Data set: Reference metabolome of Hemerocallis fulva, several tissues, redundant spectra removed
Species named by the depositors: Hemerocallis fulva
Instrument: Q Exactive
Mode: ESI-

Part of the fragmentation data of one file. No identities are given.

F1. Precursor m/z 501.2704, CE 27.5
| Product m/z | int |
| ---: | ---: |
| 59.012 | 100 |
| 116.927 | 2 |

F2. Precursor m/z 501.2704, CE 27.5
| Product m/z | int |
| ---: | ---: |
| 59.012 | 100 |

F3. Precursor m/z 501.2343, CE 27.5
| Product m/z | int |
| ---: | ---: |
| 59.013 | 100 |
| 69.033 | 7 |
| 71.013 | 22 |
| 85.028 | 10 |
| 89.023 | 12 |
| 101.023 | 19 |
| 113.023 | 18 |
| 173.045 | 8 |
| 191.055 | 14 |
| 369.228 | 20 |

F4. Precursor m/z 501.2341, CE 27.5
| Product m/z | int |
| ---: | ---: |
| 59.013 | 100 |
| 71.012 | 5 |
| 89.023 | 3 |
| 101.023 | 3 |

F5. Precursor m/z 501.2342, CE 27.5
| Product m/z | int |
| ---: | ---: |
| 59.012 | 100 |
| 71.012 | 3 |
| 89.023 | 2 |
| 113.024 | 2 |

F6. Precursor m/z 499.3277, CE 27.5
| Product m/z | int |
| ---: | ---: |
| 59.013 | 22 |
| 183.138 | 17 |
| 195.138 | 47 |
| 211.133 | 62 |
| 213.149 | 20 |
| 295.228 | 18 |
| 377.271 | 10 |
| 407.280 | 14 |
| 425.291 | 54 |
| 499.334 | 100 |

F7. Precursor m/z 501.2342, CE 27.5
| Product m/z | int |
| ---: | ---: |
| 59.012 | 100 |
| 71.013 | 7 |
| 73.028 | 4 |
| 85.028 | 3 |
| 89.023 | 4 |
| 101.023 | 4 |
| 113.023 | 3 |
| 173.045 | 6 |
| 191.055 | 3 |
| 369.227 | 4 |

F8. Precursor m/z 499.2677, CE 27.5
| Product m/z | int |
| ---: | ---: |
| 59.012 | 81 |
| 78.958 | 13 |
| 152.995 | 18 |
| 171.006 | 2 |
| 227.032 | 3 |
| 245.042 | 7 |
| 271.228 | 100 |
| 272.231 | 9 |
| 499.267 | 35 |

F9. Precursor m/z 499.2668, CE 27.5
| Product m/z | int |
| ---: | ---: |
| 59.013 | 100 |
| 78.958 | 28 |
| 96.968 | 2 |
| 152.995 | 52 |
| 171.006 | 3 |
| 227.032 | 9 |
| 245.043 | 5 |
| 271.228 | 90 |
| 272.231 | 6 |
| 499.268 | 73 |

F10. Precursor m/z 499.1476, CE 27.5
| Product m/z | int |
| ---: | ---: |
| 59.013 | 100 |
| 71.013 | 6 |
| 73.028 | 2 |
| 78.958 | 15 |
| 79.956 | 2 |
| 96.959 | 83 |
| 96.969 | 26 |
| 101.023 | 4 |
| 114.933 | 7 |
| 413.147 | 4 |

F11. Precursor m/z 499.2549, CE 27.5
| Product m/z | int |
| ---: | ---: |
| 59.012 | 100 |
| 71.012 | 3 |
| 89.023 | 2 |

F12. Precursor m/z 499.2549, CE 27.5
| Product m/z | int |
| ---: | ---: |
| 59.013 | 100 |
